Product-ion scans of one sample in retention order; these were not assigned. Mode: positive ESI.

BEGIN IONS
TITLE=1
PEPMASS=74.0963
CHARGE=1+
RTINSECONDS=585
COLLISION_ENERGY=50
74.0964 100
46.0651 10
END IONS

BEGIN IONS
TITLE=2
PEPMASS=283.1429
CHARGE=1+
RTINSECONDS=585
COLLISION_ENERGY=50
239.1067 100
89.0595 31
265.8218 25
END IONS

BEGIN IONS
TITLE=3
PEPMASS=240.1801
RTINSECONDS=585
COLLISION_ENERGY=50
132.1217 100
89.0790 86
83.8925 65
221.0375 59
END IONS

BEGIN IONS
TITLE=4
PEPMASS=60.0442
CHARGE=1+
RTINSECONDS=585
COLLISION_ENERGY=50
60.0443 100
43.0178 36
42.0338 3
44.7605 1
42.0576 1
END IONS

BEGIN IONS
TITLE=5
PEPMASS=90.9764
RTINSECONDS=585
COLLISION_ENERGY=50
231.2669 100
428.1582 95
280.1969 93
278.5425 90
353.8945 89
141.3968 81
END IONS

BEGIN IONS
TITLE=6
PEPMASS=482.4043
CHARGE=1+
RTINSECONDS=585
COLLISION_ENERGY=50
89.0597 100
66.5020 95
108.9347 83
65.1664 77
94.2816 77
END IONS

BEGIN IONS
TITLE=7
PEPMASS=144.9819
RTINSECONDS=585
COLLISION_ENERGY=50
121.9662 100
62.9292 60
58.0653 42
100.0752 41
END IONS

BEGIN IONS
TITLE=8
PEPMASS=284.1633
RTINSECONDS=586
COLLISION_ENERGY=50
103.4130 100
60.1296 89
105.9279 87
END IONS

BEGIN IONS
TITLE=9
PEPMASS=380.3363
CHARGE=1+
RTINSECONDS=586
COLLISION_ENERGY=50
343.3171 100
137.3194 89
END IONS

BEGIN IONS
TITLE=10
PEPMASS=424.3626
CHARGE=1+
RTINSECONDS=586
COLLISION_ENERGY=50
89.0598 100
73.8382 96
END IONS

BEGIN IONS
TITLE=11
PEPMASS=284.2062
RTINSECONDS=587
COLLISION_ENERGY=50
182.6333 100
64.2479 94
93.8967 82
50.9890 80
62.6407 79
122.8511 77
149.4258 76
END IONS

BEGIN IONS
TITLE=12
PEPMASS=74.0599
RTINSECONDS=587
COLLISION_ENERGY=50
46.0650 100
74.0600 5
END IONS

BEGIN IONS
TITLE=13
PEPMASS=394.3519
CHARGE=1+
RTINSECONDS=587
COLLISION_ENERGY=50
315.8487 100
330.2141 99
59.1871 94
104.2955 94
95.5938 89
140.6123 85
END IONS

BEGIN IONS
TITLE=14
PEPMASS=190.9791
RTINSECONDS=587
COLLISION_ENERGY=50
64.1827 100
55.5455 95
END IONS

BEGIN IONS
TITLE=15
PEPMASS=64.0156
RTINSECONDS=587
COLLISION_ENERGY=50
44.2118 100
43.6946 86
41.2406 81
END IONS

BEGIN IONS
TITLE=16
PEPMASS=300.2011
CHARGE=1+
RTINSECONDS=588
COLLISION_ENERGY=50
89.0596 100
111.9420 100
92.0764 92
51.9043 91
171.8779 79
END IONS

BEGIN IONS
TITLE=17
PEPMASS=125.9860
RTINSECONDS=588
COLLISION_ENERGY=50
51.8614 100
66.2407 95
95.6611 87
58.9290 83
END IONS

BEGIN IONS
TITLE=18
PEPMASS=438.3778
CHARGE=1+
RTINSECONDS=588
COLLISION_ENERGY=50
89.0594 100
113.0788 75
71.0262 71
306.3246 71
END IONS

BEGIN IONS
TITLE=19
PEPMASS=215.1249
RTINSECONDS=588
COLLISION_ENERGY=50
94.6150 100
106.2968 95
87.3408 90
139.0748 90
181.8841 89
74.4327 87
49.3463 86
END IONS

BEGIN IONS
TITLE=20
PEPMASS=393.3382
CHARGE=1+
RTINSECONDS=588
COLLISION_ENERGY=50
322.2528 100
251.1662 37
179.1397 20
114.0115 20
END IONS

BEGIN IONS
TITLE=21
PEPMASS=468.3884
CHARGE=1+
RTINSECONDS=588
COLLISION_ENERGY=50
262.7601 100
78.0472 98
462.7600 96
78.9815 96
89.9647 95
130.0011 93
319.0417 93
94.9400 92
182.1631 92
424.0946 90
END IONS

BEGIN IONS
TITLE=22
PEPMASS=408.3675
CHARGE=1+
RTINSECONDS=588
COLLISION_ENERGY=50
144.7806 100
134.7378 89
187.6534 88
80.0546 80
134.1310 79
END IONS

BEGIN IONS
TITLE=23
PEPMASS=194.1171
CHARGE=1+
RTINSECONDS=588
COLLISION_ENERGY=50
135.0438 100
194.1170 75
58.0652 23
107.0491 22
END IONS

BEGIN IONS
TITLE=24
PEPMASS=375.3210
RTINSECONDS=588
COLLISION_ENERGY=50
265.3009 100
179.9845 92
143.9200 91
140.1300 81
116.0549 80
154.9068 74
END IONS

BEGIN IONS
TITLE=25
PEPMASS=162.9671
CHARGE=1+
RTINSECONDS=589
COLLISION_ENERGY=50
91.1428 100
125.2876 99
END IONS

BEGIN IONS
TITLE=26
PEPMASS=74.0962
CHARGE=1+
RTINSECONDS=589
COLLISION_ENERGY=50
74.0964 100
46.0650 10
END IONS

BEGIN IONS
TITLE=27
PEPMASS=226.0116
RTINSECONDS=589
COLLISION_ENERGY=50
77.4403 100
72.9763 90
70.6390 86
END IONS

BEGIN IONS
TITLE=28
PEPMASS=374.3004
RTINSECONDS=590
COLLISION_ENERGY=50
248.9837 100
196.2476 92
247.0026 90
84.8922 78
95.0131 76
END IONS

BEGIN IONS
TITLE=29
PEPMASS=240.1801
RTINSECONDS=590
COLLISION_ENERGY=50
175.5153 100
122.6338 87
104.3087 85
147.5194 85
81.5921 83
72.9543 78
END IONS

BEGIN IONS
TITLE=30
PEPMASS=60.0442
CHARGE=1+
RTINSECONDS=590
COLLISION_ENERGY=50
60.0443 100
43.0178 34
42.0337 3
END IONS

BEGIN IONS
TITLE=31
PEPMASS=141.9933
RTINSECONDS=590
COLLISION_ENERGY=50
59.9403 100
59.9304 64
70.0653 62
END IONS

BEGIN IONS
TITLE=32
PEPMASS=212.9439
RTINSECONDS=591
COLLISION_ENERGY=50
94.5814 100
54.2484 88
60.5849 83
END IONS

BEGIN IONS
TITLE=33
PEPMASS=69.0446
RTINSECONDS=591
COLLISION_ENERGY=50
69.0446 100
40.7516 10
END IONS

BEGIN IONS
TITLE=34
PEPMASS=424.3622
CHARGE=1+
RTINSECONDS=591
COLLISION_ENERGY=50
89.0598 100
148.4611 81
114.4247 73
112.4392 73
57.1637 73
171.7851 69
63.9536 66
406.8379 64
END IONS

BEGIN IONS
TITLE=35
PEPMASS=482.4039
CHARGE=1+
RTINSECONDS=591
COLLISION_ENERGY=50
89.0595 100
127.1545 97
79.9239 87
55.0357 85
106.0751 83
140.9009 78
85.8734 75
END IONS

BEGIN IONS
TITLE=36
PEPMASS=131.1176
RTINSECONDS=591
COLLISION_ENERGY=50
131.1175 100
66.8860 21
END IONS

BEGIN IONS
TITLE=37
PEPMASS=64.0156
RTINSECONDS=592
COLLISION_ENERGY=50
56.2880 100
50.6501 98
49.8205 97
61.7675 97
45.8504 95
46.7861 93
53.4260 93
51.1394 92
53.6722 92
49.8437 88
END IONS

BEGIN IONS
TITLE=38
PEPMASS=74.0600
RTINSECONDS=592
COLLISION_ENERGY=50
46.0650 100
74.0600 6
END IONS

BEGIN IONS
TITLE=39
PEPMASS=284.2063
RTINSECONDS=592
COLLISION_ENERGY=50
155.1144 100
67.3239 85
181.9209 81
62.3726 79
189.6663 73
154.3233 72
82.3978 70
259.5923 67
END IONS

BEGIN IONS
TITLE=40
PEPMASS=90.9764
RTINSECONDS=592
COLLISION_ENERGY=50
545.8837 100
374.7434 90
389.8303 84
140.0343 81
345.7569 81
371.0935 79
END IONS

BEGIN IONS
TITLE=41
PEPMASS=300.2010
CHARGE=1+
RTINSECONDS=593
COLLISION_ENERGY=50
175.2075 100
51.4305 76
51.3259 76
END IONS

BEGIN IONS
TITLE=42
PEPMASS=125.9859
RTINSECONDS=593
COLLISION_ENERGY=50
113.2876 100
67.2936 94
46.3006 89
55.4266 87
56.7264 83
40.8753 82
END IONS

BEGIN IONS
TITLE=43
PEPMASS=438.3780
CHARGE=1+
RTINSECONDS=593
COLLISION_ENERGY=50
89.0597 100
322.4846 85
138.7753 83
340.4793 82
179.5846 79
286.8306 78
61.3963 75
END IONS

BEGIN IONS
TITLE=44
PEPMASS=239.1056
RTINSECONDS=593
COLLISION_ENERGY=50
89.0597 100
133.0867 53
239.1029 53
169.6046 43
228.4324 41
76.7055 36
END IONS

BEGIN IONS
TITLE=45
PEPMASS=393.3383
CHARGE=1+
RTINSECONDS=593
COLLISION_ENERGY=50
322.2523 100
261.4077 21
51.8295 21
67.6531 20
194.6311 20
65.5221 18
END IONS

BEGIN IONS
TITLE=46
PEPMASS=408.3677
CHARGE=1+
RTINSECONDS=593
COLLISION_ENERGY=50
151.9495 100
123.4776 81
62.6418 80
84.1599 78
186.2346 77
62.1480 75
68.1480 74
79.0050 72
END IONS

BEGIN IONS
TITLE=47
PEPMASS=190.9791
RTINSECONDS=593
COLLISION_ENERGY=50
107.3949 100
147.5298 100
47.3564 97
96.3238 93
92.2405 87
END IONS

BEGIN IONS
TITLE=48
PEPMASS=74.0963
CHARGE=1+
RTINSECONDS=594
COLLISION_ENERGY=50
74.0964 100
46.0651 10
END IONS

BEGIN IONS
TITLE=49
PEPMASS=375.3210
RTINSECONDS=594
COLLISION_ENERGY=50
79.1179 100
77.4581 90
90.4335 89
74.4651 88
53.2035 86
156.6921 85
164.0290 81
240.9325 80
END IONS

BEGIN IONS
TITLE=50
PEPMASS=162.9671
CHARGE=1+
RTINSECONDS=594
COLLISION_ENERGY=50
67.5616 100
45.6715 96
115.1096 95
83.7536 94
49.2064 89
117.9845 86
END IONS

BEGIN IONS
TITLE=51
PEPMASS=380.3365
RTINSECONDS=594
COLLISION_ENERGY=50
175.1050 100
55.2413 98
54.6062 92
78.7637 89
120.5322 88
51.5418 85
END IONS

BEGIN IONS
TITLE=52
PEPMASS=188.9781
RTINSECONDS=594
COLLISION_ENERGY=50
172.7567 100
47.5005 90
122.7365 89
46.0738 87
70.0374 81
68.2595 79
44.1935 77
END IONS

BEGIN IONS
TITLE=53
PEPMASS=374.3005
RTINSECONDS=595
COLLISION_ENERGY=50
349.9514 100
224.2438 96
61.9593 88
297.9159 88
359.1795 88
270.1587 86
352.1086 85
89.9599 85
179.1114 84
364.9382 82
END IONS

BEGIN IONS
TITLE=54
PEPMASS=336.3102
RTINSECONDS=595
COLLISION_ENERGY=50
78.9335 100
93.8242 91
56.1104 83
194.7556 83
END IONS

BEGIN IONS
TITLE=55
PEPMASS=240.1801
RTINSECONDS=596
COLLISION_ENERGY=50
140.0484 100
74.7248 93
181.3659 85
94.3872 72
61.2324 72
55.2181 70
END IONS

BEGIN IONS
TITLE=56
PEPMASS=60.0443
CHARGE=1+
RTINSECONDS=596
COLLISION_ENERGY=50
60.0443 100
43.0178 35
42.0338 2
46.0671 1
END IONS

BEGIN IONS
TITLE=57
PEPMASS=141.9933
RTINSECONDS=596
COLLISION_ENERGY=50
118.9670 100
83.0349 64
89.0748 60
END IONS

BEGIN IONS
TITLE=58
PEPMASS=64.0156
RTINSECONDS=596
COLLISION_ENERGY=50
43.9477 100
61.7672 96
53.1095 88
53.4742 88
END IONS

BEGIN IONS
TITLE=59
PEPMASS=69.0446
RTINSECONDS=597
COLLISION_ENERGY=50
69.0446 100
47.7961 10
60.1934 10
END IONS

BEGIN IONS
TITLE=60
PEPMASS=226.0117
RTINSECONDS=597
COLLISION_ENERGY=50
60.5718 100
197.0425 90
END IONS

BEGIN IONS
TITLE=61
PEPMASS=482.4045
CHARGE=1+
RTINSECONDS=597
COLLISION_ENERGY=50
94.4866 100
459.6443 90
70.1114 89
57.8537 88
93.8554 83
86.1088 79
END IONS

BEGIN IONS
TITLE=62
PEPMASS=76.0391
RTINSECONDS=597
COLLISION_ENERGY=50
76.0395 100
49.3910 69
71.8307 54
50.2391 53
56.3030 50
END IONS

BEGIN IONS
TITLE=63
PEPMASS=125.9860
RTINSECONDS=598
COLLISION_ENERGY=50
84.9595 100
97.5070 79
43.1999 75
57.4389 75
END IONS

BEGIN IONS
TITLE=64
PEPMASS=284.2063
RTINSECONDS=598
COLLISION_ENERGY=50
50.2887 100
64.7486 98
107.2116 93
END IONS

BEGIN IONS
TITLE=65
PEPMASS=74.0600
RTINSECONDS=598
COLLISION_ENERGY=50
46.0651 100
74.0600 6
END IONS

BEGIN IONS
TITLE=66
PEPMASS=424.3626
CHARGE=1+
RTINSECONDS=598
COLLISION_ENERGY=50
59.8519 100
98.8924 82
61.1883 76
END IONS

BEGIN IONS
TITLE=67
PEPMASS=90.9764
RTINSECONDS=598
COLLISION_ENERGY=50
736.4532 100
144.5580 88
201.1786 88
1074.3104 86
138.9226 84
628.9170 84
893.2822 84
469.3305 83
1057.6787 82
636.8348 81
END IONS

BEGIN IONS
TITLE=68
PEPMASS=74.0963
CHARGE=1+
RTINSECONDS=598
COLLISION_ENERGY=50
74.0963 100
46.0650 11
END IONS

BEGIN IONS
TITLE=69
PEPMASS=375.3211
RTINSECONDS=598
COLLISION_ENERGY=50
227.8198 100
199.3119 94
222.7304 94
132.2505 91
112.6236 90
79.0509 88
121.5781 87
85.5610 82
74.0947 73
END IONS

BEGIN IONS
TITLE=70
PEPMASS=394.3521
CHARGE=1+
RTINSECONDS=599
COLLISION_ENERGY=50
178.0030 100
63.4990 97
53.3778 95
296.4405 93
165.0141 90
366.2004 88
55.3559 88
76.1315 87
216.5477 87
119.1936 85
END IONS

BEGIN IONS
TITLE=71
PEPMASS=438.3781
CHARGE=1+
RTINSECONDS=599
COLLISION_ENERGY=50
109.5162 100
82.7149 91
END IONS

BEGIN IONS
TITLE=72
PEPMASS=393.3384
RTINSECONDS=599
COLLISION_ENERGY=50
322.2532 100
162.8813 30
243.1823 30
193.8536 29
162.8077 28
106.9093 24
END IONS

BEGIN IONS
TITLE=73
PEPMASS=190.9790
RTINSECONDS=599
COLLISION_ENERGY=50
168.6618 100
74.1805 99
71.1019 94
101.2765 91
57.6415 89
153.5346 84
44.9098 78
END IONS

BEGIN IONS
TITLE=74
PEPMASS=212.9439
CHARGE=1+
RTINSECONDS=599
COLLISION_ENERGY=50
164.9567 100
145.0438 100
140.6294 97
83.2401 95
124.7839 92
64.2029 89
END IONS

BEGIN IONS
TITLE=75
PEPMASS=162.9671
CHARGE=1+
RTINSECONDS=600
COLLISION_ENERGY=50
148.5179 100
95.8277 96
47.1266 94
114.2619 90
100.6975 80
END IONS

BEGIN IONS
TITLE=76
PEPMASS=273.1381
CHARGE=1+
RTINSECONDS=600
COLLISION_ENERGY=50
180.0811 100
167.0724 63
54.9513 56
56.0619 49
129.0746 49
END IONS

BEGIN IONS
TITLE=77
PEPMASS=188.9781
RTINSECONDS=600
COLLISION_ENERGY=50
67.7994 100
97.4932 96
121.0659 90
47.2522 89
47.0428 88
45.4096 87
102.5005 86
50.2980 84
END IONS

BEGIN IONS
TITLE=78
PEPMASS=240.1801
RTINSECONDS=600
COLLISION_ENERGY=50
62.5838 100
171.5877 98
93.9804 95
54.7217 92
74.3378 90
69.5327 86
76.4210 83
END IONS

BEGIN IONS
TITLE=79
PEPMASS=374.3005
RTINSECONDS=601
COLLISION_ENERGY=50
180.9078 100
57.4203 92
275.8849 92
77.4015 89
END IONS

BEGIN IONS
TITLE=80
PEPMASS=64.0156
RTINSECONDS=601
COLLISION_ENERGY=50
59.6552 100
46.3879 92
47.9584 91
51.3870 89
58.4935 88
43.4937 88
51.5590 87
54.1952 87
43.7541 84
42.5920 83
END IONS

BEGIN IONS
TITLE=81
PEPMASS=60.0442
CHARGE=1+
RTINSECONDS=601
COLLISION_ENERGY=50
60.0443 100
43.0178 36
42.0338 2
53.2153 1
50.5864 1
END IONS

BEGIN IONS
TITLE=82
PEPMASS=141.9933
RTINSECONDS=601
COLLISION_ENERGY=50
118.9676 100
97.6108 78
42.6170 73
49.9133 71
83.2600 70
84.3196 67
END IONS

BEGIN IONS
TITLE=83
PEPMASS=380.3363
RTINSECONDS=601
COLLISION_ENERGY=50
373.2691 100
88.9611 97
54.9527 92
156.1939 90
209.9328 86
96.0033 85
END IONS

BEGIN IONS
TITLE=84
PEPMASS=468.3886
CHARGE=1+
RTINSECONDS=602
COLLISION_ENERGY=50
87.1830 100
61.2923 92
95.9639 91
50.4797 81
65.8620 80
END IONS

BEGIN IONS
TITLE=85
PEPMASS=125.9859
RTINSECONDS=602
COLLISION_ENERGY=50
92.2173 100
47.2717 99
45.2942 98
56.3851 97
54.2359 93
60.4555 92
47.2050 92
END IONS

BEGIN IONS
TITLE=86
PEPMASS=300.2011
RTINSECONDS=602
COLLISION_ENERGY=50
115.2222 100
END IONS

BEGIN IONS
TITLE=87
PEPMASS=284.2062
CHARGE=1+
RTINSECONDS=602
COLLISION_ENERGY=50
271.9000 100
94.0686 95
212.8463 87
127.9191 86
END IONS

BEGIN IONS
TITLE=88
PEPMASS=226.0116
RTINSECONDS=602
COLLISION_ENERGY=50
80.1197 100
156.6879 83
END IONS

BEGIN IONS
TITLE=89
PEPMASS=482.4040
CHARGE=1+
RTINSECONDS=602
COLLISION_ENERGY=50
54.9067 100
64.7654 95
57.9441 94
END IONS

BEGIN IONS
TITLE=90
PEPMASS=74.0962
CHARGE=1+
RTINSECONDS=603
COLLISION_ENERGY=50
74.0963 100
46.0650 10
END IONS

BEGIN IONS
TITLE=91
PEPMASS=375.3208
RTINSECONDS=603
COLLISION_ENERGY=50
51.7348 100
252.1156 94
81.0045 93
68.9157 88
76.3288 81
END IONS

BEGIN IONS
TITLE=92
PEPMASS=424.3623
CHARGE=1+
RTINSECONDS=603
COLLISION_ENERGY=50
108.2561 100
230.0796 95
70.2508 92
51.0228 91
107.5757 91
75.1153 89
123.7263 87
197.3751 84
68.2351 82
101.1870 81
END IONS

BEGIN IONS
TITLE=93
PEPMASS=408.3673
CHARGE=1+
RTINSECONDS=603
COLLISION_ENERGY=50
100.1896 100
149.7313 98
94.0946 96
378.3086 92
168.1776 88
END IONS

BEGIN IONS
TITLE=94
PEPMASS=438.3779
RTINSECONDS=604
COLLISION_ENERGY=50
78.7872 100
85.3398 96
52.8516 91
58.9844 87
END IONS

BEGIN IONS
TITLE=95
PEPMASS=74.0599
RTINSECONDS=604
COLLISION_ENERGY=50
46.0650 100
74.0601 4
END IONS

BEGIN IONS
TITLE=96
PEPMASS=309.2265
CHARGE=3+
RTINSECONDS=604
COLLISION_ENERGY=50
350.2639 100
880.9708 98
718.5138 95
380.4375 92
END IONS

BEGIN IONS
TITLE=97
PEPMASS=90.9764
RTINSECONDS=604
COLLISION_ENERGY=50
68.6923 100
79.4126 88
54.9049 86
55.1746 82
60.9249 77
46.2837 76
41.4427 74
44.7319 72
47.8365 67
END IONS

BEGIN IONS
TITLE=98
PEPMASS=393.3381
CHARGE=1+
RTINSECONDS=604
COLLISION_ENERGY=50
322.2519 100
61.0684 18
122.0363 18
106.8601 18
END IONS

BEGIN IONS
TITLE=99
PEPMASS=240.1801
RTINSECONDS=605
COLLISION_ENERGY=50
51.6218 100
141.7517 94
98.7530 87
58.7172 87
END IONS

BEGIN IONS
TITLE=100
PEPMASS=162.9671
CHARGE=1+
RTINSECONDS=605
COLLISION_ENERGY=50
49.8784 100
84.9743 98
42.1154 96
42.8517 90
109.0206 82
54.7677 79
END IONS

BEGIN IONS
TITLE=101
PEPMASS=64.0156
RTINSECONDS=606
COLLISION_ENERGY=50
60.2412 100
53.6940 98
45.4857 95
END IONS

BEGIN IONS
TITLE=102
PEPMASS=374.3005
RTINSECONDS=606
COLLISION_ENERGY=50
71.1224 100
351.2307 87
73.9167 82
56.3832 80
224.5910 77
END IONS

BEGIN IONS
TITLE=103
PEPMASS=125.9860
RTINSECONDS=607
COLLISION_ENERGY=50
41.6602 100
END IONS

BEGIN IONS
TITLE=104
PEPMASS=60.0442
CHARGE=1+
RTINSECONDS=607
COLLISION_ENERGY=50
60.0443 100
43.0178 35
42.0337 2
41.7023 1
48.7568 1
55.6918 1
53.8683 1
END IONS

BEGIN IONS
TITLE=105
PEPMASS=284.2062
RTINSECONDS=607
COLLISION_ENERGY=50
94.2860 100
74.5225 90
134.7661 90
60.5680 87
76.5851 85
183.4975 81
58.3641 80
68.9800 78
79.8985 76
207.8705 76
END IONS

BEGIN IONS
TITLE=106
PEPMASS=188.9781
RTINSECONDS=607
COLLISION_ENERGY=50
60.8744 100
95.7750 96
63.2822 91
63.4969 81
63.4725 79
END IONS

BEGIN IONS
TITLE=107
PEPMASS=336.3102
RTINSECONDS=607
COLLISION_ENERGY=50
54.9959 100
253.9728 98
67.7655 94
67.4409 91
54.4781 88
60.0950 82
END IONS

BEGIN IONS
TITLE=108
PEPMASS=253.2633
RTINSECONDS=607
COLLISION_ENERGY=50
253.2642 100
95.0314 33
101.9464 26
115.8479 25
END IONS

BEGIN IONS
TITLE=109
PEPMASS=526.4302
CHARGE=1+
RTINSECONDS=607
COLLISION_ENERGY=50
155.0410 100
82.3873 90
70.8116 89
433.2835 83
END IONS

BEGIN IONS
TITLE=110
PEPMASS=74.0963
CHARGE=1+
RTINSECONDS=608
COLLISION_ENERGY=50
74.0964 100
46.0651 10
END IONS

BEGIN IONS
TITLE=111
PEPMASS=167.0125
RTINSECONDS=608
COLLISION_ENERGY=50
84.9595 100
125.9864 16
99.0847 11
END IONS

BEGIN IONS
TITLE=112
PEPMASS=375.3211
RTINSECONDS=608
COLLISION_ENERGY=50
94.2298 100
69.7801 94
69.4589 88
65.9030 85
265.2077 85
61.9368 82
69.8451 80
END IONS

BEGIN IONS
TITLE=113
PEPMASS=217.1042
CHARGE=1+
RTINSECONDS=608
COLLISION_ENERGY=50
217.1040 100
49.3371 54
130.4194 52
END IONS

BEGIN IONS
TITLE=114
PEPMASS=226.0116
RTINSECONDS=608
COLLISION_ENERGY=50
174.9411 100
51.9177 90
149.8508 90
125.9863 88
160.0320 87
83.0601 82
206.8428 82
103.9126 82
156.0300 81
157.8566 79
END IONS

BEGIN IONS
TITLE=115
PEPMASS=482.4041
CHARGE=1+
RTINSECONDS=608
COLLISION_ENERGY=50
89.0595 100
136.8658 52
177.0453 51
140.1122 50
END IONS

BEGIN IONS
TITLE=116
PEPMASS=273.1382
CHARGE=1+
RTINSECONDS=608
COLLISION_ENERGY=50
94.4510 100
53.6011 91
73.6809 89
80.5095 87
79.6394 86
END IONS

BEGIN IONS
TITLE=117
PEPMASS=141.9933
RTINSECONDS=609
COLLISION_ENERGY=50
118.9667 100
95.0544 59
76.8915 57
END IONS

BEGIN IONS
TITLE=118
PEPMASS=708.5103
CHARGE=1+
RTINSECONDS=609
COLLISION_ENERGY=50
495.2668 100
439.1974 85
551.3303 79
327.0789 73
222.8944 65
END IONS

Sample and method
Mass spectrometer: Thermo Orbitrap Exploris 240
Run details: run type: blank
Project: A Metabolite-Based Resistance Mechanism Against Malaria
